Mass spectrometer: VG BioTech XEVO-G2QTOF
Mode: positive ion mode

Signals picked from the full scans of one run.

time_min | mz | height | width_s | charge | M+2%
1.98 | 148.057 | 1.3e2 | 2 | - | -
1.98 | 184.981 | 1.3e2 | 1 | - | -
1.98 | 326.146 | 1.8e2 | 3 | - | -
1.98 | 145.047 | 1.5e2 | 1 | - | -
1.98 | 158.002 | 1.4e2 | 3 | - | -
1.98 | 186.958 | 2.4e2 | 2 | - | -
1.98 | 259.079 | 1.7e2 | 1 | - | -
1.98 | 139.001 | 1.6e2 | 1 | - | -
1.99 | 291.082 | 3.6e2 | 3 | - | -
1.99 | 138.092 | 1.3e2 | 3 | - | -
1.99 | 148.062 | 2.0e2 | 3 | - | -
1.99 | 349.087 | 1.9e2 | 2 | - | -
1.99 | 139.003 | 1.2e2 | 3 | - | -
2.00 | 171.993 | 1.5e2 | 5 | - | -
2.00 | 292.051 | 2.2e2 | 1 | - | -
2.00 | 123.043 | 1.4e2 | 2 | - | -
2.00 | 156.965 | 1.3e2 | 1 | - | -
2.00 | 139.037 | 1.3e2 | 5 | - | -
2.00 | 369.062 | 1.1e2 | 2 | - | -
2.00 | 157.010 | 1.4e2 | 1 | - | -
2.00 | 289.051 | 1.2e2 | 2 | - | -
2.00 | 291.087 | 1.2e2 | 1 | - | -
2.01 | 162.060 | 1.5e2 | 2 | - | -
2.01 | 150.055 | 1.4e2 | 4 | - | -
2.01 | 182.985 | 2.7e2 | 1 | - | -
2.01 | 259.076 | 1.6e2 | 2 | - | -
2.01 | 112.020 | 1.3e2 | 1 | - | -
2.02 | 151.036 | 1.2e2 | 2 | - | -
2.02 | 129.018 | 3.1e2 | 3 | - | -
2.02 | 120.082 | 2.9e2 | 5 | - | -
2.02 | 154.988 | 1.5e2 | 2 | - | -
2.02 | 163.038 | 1.4e2 | 2 | - | -
2.02 | 129.054 | 1.3e2 | 1 | - | -
2.02 | 212.093 | 1.6e2 | 2 | - | -
2.02 | 114.054 | 1.5e2 | 2 | - | -
2.03 | 130.009 | 1.4e2 | 2 | - | -
2.03 | 147.930 | 1.2e2 | 2 | - | -
2.03 | 158.003 | 1.2e2 | 2 | - | -
2.03 | 221.089 | 3.4e2 | 2 | - | -
2.03 | 163.093 | 1.9e2 | 1 | - | -
